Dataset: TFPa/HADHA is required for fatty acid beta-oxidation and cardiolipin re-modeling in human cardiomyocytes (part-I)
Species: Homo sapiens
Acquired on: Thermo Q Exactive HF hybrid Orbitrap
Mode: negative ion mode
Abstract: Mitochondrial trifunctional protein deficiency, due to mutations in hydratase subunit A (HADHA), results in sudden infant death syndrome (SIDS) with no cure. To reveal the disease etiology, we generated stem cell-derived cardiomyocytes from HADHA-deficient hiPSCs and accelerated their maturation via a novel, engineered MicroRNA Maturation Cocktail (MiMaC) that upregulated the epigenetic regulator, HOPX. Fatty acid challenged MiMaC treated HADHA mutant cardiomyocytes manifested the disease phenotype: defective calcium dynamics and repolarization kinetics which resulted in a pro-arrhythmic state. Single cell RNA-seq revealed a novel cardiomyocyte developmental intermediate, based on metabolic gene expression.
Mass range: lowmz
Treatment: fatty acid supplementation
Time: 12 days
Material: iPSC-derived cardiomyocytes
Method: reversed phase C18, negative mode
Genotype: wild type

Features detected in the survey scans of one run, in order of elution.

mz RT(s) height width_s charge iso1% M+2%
715.5897 462 1.4e5 4 1 51 -
679.6367 463 7.7e5 4 1 51 -
212.0202 463 6.7e5 5 - - -
134.0348 463 2.5e5 115 - - -
434.3384 463 1.6e5 9 - - -
420.3229 463 1.4e5 11 - - -
733.6001 463 1.4e5 4 - - -
150.0009 463 1.2e5 4 - - -
665.6211 463 8.1e5 4 1 43 11
655.5923 463 2.0e5 5 1 42 -
507.3760 463 1.6e5 11 1 50 -
117.0446 464 1.4e5 5 - - -
212.0512 464 1.3e5 11 - - -
159.9780 465 2.3e5 21 - - -
682.6112 465 2.2e5 5 - - -
605.4467 466 1.5e5 6 - - -
115.9195 466 9.3e5 2 - - -
101.9325 466 5.6e5 32 - - -
726.6630 466 1.6e5 4 1 72 -
729.6376 466 2.0e5 3 1 47 -
358.9950 466 1.5e5 8 - - -
117.9275 466 1.2e5 4 - - -
702.6191 467 2.1e5 4 1 43 -
508.3499 467 2.1e5 22 - - -
212.1281 468 5.3e5 7 - - -
694.6367 468 2.3e5 6 1 56 -
697.6113 469 2.5e5 5 1 54 -
680.6208 469 1.6e5 4 1 65 -
212.0967 469 1.4e5 10 - - -
670.5925 469 2.6e5 4 1 37 -
102.9307 469 1.7e5 25 - - -
711.6276 469 1.2e5 4 - - -
139.0059 470 3.9e5 11 - - -
284.9906 470 2.2e5 47 - - -
212.1304 471 8.1e5 34 - - -
116.9713 471 3.1e5 32 - - -
122.0348 471 2.0e5 16 - - -
107.0238 471 1.8e5 56 - - -
212.1344 472 4.3e5 3 - - -
211.2271 472 1.7e5 5 - - -
212.1000 472 1.2e5 2 - - -
817.6522 473 1.2e5 4 1 26 -
116.9273 474 7.1e5 3 - - -
239.0593 474 1.5e5 4 - - -
223.0198 474 1.5e5 20 - - -
262.9763 474 1.3e5 21 - - -
245.0677 474 1.2e5 3 - - -
141.0000 475 4.6e5 7 - - -
212.0167 476 7.5e5 9 - - -
106.0398 476 4.8e5 223 - - -
394.2631 476 8.7e5 33 1 24 -
101.9325 476 5.5e5 19 - - -
114.9351 476 2.7e5 49 - - -
481.3310 476 2.6e5 33 - - -
270.9750 476 2.1e5 24 - - -
209.0040 476 1.8e5 38 - - -
203.0228 476 1.3e5 14 - - -
469.2661 476 1.2e5 3 - - -
212.1035 476 1.2e5 6 - - -
116.9273 477 6.8e5 5 - - -
143.9904 477 2.1e5 16 - - -
243.9531 477 1.9e5 19 - - -
212.9254 477 1.7e5 5 - - -
211.2289 477 1.6e5 4 - - -
116.9197 477 1.7e5 11 - - -
370.2441 478 1.7e5 10 - - -
215.8992 478 1.4e5 11 - - -
212.0968 478 1.2e5 6 - - -
141.0522 479 1.8e5 22 - - -
129.9746 479 1.4e5 21 - - -
212.0485 479 1.3e5 3 - - -
156.9800 479 3.5e5 50 - - -
507.3778 479 1.5e5 7 - - -
119.9458 480 4.5e5 21 - - -
683.5839 480 2.9e5 4 1 45 -
220.0196 480 2.1e5 35 - - -
194.9880 480 1.4e5 21 - - -
212.0203 481 6.7e5 3 - - -
174.9544 482 1.3e5 7 - - -
122.0348 483 2.1e5 12 - - -
212.0489 483 1.2e5 5 - - -
828.6504 483 1.7e5 4 1 60 -
710.6237 483 1.6e5 4 - - -
208.3505 483 1.5e5 19 - - -
212.0154 485 6.3e5 4 1 12 -
134.8935 485 5.9e5 2 - - -
139.0059 485 5.3e5 12 - - -
141.0001 485 5.1e5 11 - - -
211.2269 485 1.7e5 5 - - -
720.6524 485 2.5e5 4 1 43 -
734.6683 485 2.4e5 4 1 70 -
212.0967 485 1.8e5 12 - - -
735.4801 486 5.9e5 4 2 106 -
666.6418 486 3.3e5 4 1 37 -
652.6260 486 2.9e5 4 1 48 -
158.9381 486 1.3e5 3 - - -
710.4720 486 8.4e5 5 2 95 -
212.1335 486 5.9e5 3 - - -
808.6145 487 5.0e5 4 1 61 -
137.0345 487 1.2e5 3 - - -
212.0186 487 7.3e5 4 - - -
212.0524 488 1.5e5 5 - - -
212.9273 488 1.9e5 2 - - -
113.0596 488 1.2e5 2 - - -
648.6292 489 6.3e5 5 1 49 8
119.0239 489 2.3e5 146 - - -
255.0726 489 1.7e5 8 - - -
338.1975 489 1.2e5 5 - - -
352.2129 489 1.2e5 6 - - -
212.0209 490 5.4e5 1 - - -
157.1224 490 4.3e5 72 - - -
212.9251 490 2.0e5 3 - - -
293.1759 490 9.6e5 14 - - -
619.4620 490 4.6e5 9 1 49 11
114.9351 490 2.3e5 8 - - -
389.2910 490 1.2e5 4 - - -
819.6403 491 4.8e5 6 - - -
298.1299 491 4.2e5 8 - - -
777.5934 491 3.2e5 5 - - -
383.1746 491 2.8e5 6 - - -
605.4469 491 2.8e5 11 - - -
473.2827 491 2.4e5 9 - - -
672.4161 491 1.6e5 2 1 29 -
821.6435 491 1.5e5 3 - - -
241.1078 491 1.5e5 9 - - -
341.1278 491 1.3e5 11 - - -
563.3994 491 1.3e5 8 - - -
891.6801 491 1.3e5 4 1 40 -
141.0001 492 4.8e5 9 - - -
256.0829 492 1.5e5 11 - - -
820.6433 492 2.6e5 8 - - -
778.5959 492 1.8e5 5 - - -
212.1341 493 6.4e5 10 - - -
507.3752 493 4.7e5 9 - - -
434.3385 493 3.6e5 3 - - -
420.3230 493 3.1e5 4 - - -
805.6245 493 3.1e5 9 1 72 33
577.4149 493 2.7e5 8 1 34 -
212.0557 493 2.7e5 12 - - -
405.3042 493 2.1e5 4 - - -
339.2329 493 2.0e5 5 - - -
763.5781 493 1.9e5 4 - - -
294.1795 493 1.8e5 5 - - -
465.3266 493 1.8e5 4 - - -
339.2000 493 1.8e5 10 - - -
297.2436 493 1.6e5 6 - - -
606.4488 493 1.3e5 5 - - -
369.1590 494 1.6e5 13 - - -
239.0952 494 1.3e5 2 - - -
123.0552 494 1.4e5 7 - - -
150.0008 494 1.3e5 10 - - -
451.3099 494 1.2e5 9 - - -
139.0059 495 7.5e5 14 - - -
136.8905 495 3.6e5 3 - - -
135.8937 495 1.4e5 2 - - -
263.9500 495 1.4e5 7 - - -
105.0446 495 1.2e5 4 - - -
736.4880 496 9.4e5 5 2 97 -
211.2284 496 2.2e5 5 - - -
212.9258 496 2.2e5 5 - - -
215.8972 497 1.5e5 27 - - -
212.0179 497 8.1e5 10 1 5 -
208.3518 497 1.5e5 14 - - -
212.0213 498 4.8e5 5 1 9 -
493.4993 498 4.0e5 4 - - -
239.0593 498 2.3e5 4 - - -
165.0400 498 1.4e5 4 - - -
116.9712 498 1.6e5 5 - - -
313.0786 498 1.5e5 4 - - -
214.0804 499 4.9e5 3 - - -
494.5028 499 1.6e5 5 - - -
121.9428 499 1.4e5 3 - - -
370.2439 499 1.4e5 12 - - -
276.9916 500 2.1e5 8 - - -
508.3497 500 1.6e5 7 1 21 -
116.9196 500 1.4e5 12 - - -
291.0074 500 1.3e5 8 - - -
710.6685 500 1.2e5 3 - - -
368.2472 500 3.7e5 16 - - -
209.0040 500 1.7e5 12 - - -
143.9904 500 1.4e5 9 - - -
171.0665 500 1.3e5 11 - - -
262.9764 500 1.3e5 8 - - -
112.9844 501 7.5e5 10 - - -
212.0557 501 2.4e5 11 - - -
160.9729 501 1.8e5 16 - - -
284.9906 501 1.8e5 14 - - -
194.9880 501 1.2e5 9 - - -
394.2631 501 6.1e5 15 1 25 -
134.0348 501 2.2e5 144 - - -
270.9749 501 2.0e5 11 - - -
369.2408 502 5.9e5 15 - - -
119.9458 502 3.4e5 9 - - -
116.9712 502 2.0e5 7 - - -
481.3308 502 1.6e5 14 - - -
243.9530 502 1.5e5 6 - - -
102.9307 502 1.6e5 15 - - -
212.0933 503 2.8e5 22 - - -
127.0365 503 1.4e5 11 - - -
220.9598 503 1.4e5 7 - - -
220.0197 503 2.3e5 13 - - -
108.0191 503 1.2e5 4 - - -
114.9350 504 2.5e5 23 - - -
212.1004 504 1.3e5 3 - - -
136.0505 504 1.3e5 5 - - -
299.0062 504 1.2e5 4 - - -
115.9195 505 9.0e5 15 - - -
212.1340 505 5.6e5 5 - - -
736.9898 505 4.2e5 5 - - -
158.9380 505 1.5e5 7 - - -
822.6154 505 1.3e5 2 - - -
118.0035 506 1.5e5 40 - - -
141.0522 506 1.4e5 14 - - -
174.9544 506 1.3e5 7 - - -
736.4878 507 5.3e5 5 - - -
711.4798 507 4.4e5 4 2 94 -
263.9500 507 1.3e5 7 - - -
203.0227 507 1.2e5 3 - - -
134.8935 507 6.4e5 8 - - -
212.0862 508 9.3e5 253 - - -
749.4957 508 2.2e5 5 2 101 -
211.2303 508 1.3e5 3 - - -
253.2171 508 1.3e5 4 - - -
345.1375 509 2.5e5 11 - - -
620.4643 509 2.0e5 7 - - -
405.3040 509 1.7e5 12 - - -
403.3066 509 1.2e5 7 - - -
150.0008 510 1.7e5 7 - - -
239.0952 510 1.6e5 7 - - -
294.1794 510 1.6e5 10 - - -
338.1975 510 1.2e5 7 - - -
359.1535 510 2.5e5 11 - - -
577.4150 510 2.1e5 9 - - -
726.4940 510 1.9e5 5 - - -
298.1299 511 3.5e5 12 - - -
820.6430 511 2.6e5 10 - - -
763.5778 511 1.7e5 9 - - -
778.5960 511 1.6e5 8 - - -
113.0596 511 1.4e5 10 - - -
892.6818 511 1.2e5 5 - - -
317.1606 511 1.2e5 3 - - -
759.6189 511 1.2e5 4 - - -
212.0212 511 4.5e5 2 - - -
507.3749 511 3.1e5 10 - - -
805.6248 511 2.8e5 8 1 61 -
493.3597 511 2.7e5 11 - - -
605.4465 511 2.2e5 7 - - -
212.0556 511 2.2e5 6 - - -
383.1745 511 2.2e5 7 - - -
212.0968 511 1.8e5 8 - - -
891.6803 511 1.3e5 4 - - -
199.1699 511 1.2e5 7 - - -
255.0726 512 1.8e5 13 - - -
465.3262 512 1.6e5 9 - - -
303.2330 512 1.4e5 3 - - -
256.0829 512 1.4e5 12 - - -
341.1277 512 1.3e5 4 - - -
151.0390 512 1.2e5 2 - - -
451.3100 512 1.2e5 4 - - -
819.6405 512 4.2e5 7 - - -
272.0962 512 2.2e5 16 - - -
821.6431 512 1.2e5 6 - - -
302.0886 513 3.3e5 17 - - -
777.5934 513 2.3e5 10 - - -
369.1590 513 1.4e5 11 - - -
212.1342 513 5.7e5 4 - - -
211.2273 514 2.1e5 5 - - -
135.0347 514 2.0e5 43 - - -
269.2124 514 1.4e5 7 - - -
212.0175 514 8.2e5 16 - - -
120.0555 514 4.2e5 85 - - -
212.9268 514 2.0e5 3 - - -
215.8965 514 1.4e5 5 - - -
117.0446 514 1.3e5 15 - - -
146.0236 514 1.3e5 7 - - -
171.1018 515 1.7e5 27 - - -
208.3518 515 1.6e5 11 - - -
263.9499 515 1.4e5 6 - - -
136.8906 515 2.9e5 3 - - -
142.0400 515 1.8e5 93 - - -
135.8937 515 1.7e5 1 - - -
473.2824 516 2.1e5 11 - - -
212.0590 516 4.4e5 89 - - -
127.0364 517 1.3e5 5 - - -
212.0160 518 7.6e5 4 - - -
145.0507 518 1.6e5 35 - - -
133.0508 518 1.2e5 3 - - -
507.5148 518 9.2e5 4 1 42 5
122.0347 518 2.4e5 31 - - -
114.9350 518 2.2e5 7 - - -
121.0283 518 1.7e5 20 - - -
329.1912 518 1.7e5 13 - - -
508.3497 518 1.5e5 11 - - -
116.9273 519 8.1e5 9 - - -
144.0556 519 3.0e5 147 - - -
165.0401 519 1.3e5 3 - - -
112.9844 519 8.2e5 14 - - -
239.0592 519 1.6e5 4 - - -
243.9530 519 1.5e5 8 - - -
262.9762 519 1.5e5 14 - - -
822.6148 519 1.4e5 7 1 75 -
116.0242 520 2.1e5 108 - - -
143.9903 520 1.9e5 10 - - -
680.6574 520 1.5e5 4 - - -
344.9792 520 1.2e5 9 - - -
394.2879 521 1.2e5 4 - - -
212.0933 521 2.7e5 3 - - -
172.9934 521 1.4e5 10 - - -
119.9458 522 3.2e5 13 - - -
270.9749 522 1.9e5 15 - - -
291.0074 522 1.8e5 7 - - -
694.6726 522 1.8e5 4 - - -
117.9275 522 1.2e5 8 - - -
212.0521 522 1.3e5 3 - - -
156.9898 522 1.3e5 10 - - -
751.0051 522 1.9e5 8 - - -
198.0587 522 1.9e5 11 - - -
129.9746 522 1.3e5 9 - - -
212.1002 523 1.2e5 9 - - -
102.9556 524 1.2e5 12 - - -
369.2408 525 8.5e5 14 1 24 -
116.9273 525 8.4e5 11 - - -
394.2630 525 8.3e5 14 1 20 -
101.9325 525 6.4e5 22 - - -
750.5033 525 2.8e5 2 - - -
116.9712 525 2.6e5 12 - - -
379.2691 525 2.5e5 45 - - -
481.3309 525 2.4e5 16 1 36 35
795.5962 525 1.9e5 4 - - -
403.3066 525 1.6e5 2 - - -
299.0061 525 1.4e5 6 - - -
705.5531 525 1.4e5 3 - - -
439.2838 525 1.3e5 3 - - -
158.9381 525 1.4e5 7 - - -
143.0352 525 1.3e5 4 - - -
753.5490 525 1.3e5 8 1 30 -
212.0206 525 6.4e5 4 1 11 -
141.0001 525 5.4e5 60 - - -
211.2269 526 1.8e5 4 - - -
174.9543 526 1.3e5 18 - - -
797.5959 526 1.2e5 2 - - -
212.1304 527 7.9e5 36 - - -
134.8934 527 3.8e5 2 - - -
212.9262 527 1.9e5 5 - - -
208.3533 527 1.4e5 12 - - -
712.4874 527 2.2e5 3 2 94 -
899.6707 528 1.2e5 2 - - -
143.0200 528 1.2e5 4 - - -
726.4992 528 5.3e5 6 - - -
910.7018 528 1.4e5 3 - - -
212.0523 528 1.2e5 9 - - -
212.1283 529 5.4e5 4 - - -
263.9499 529 1.4e5 13 - - -
245.0677 529 1.3e5 9 - - -
134.8935 529 8.6e5 5 - - -
777.5932 529 2.1e5 8 - - -
909.6992 529 1.9e5 4 - - -
727.0007 530 3.0e5 5 - - -
507.3754 530 2.9e5 12 - - -
805.6247 530 2.5e5 12 - - -
619.4621 530 2.5e5 10 1 45 -
820.6431 530 2.4e5 8 - - -
493.3591 530 2.4e5 8 1 37 -
339.1999 530 2.0e5 14 - - -
208.3507 530 1.6e5 11 - - -
215.8991 530 1.5e5 14 - - -
239.0952 530 1.3e5 9 - - -
212.0556 531 2.2e5 23 - - -
577.4149 531 1.5e5 10 - - -
133.0396 531 1.2e5 3 - - -
114.9350 532 2.5e5 12 - - -
150.0008 532 1.3e5 13 - - -
473.2825 532 2.1e5 11 - - -
339.2328 532 1.7e5 9 - - -
369.1590 532 1.6e5 4 - - -
341.1277 532 1.5e5 2 - - -
763.5777 532 1.3e5 10 1 67 -
212.0162 533 7.5e5 6 1 8 -
806.6272 533 1.5e5 9 - - -
212.1002 533 1.2e5 7 - - -
891.6796 533 1.2e5 3 1 84 -
139.0059 533 7.4e5 38 - - -
136.8905 533 3.5e5 7 - - -
211.2283 533 2.0e5 5 - - -
135.8936 533 1.7e5 2 - - -
751.5110 534 2.5e5 6 2 110 -
294.1794 534 1.4e5 10 - - -
146.9648 535 9.5e5 4 - - -
212.1270 535 3.7e5 3 - - -
212.0155 536 6.2e5 4 - - -
116.9333 536 1.4e5 9 - - -
212.1337 537 6.6e5 5 - - -
212.0900 537 4.0e5 53 - - -
822.6146 537 1.2e5 4 - - -
102.9555 537 1.2e5 5 - - -
116.9273 538 7.5e5 9 - - -
211.2292 538 1.5e5 4 - - -
157.1224 538 3.8e5 63 - - -
394.2883 538 1.8e5 2 - - -
211.2258 539 1.5e5 2 - - -
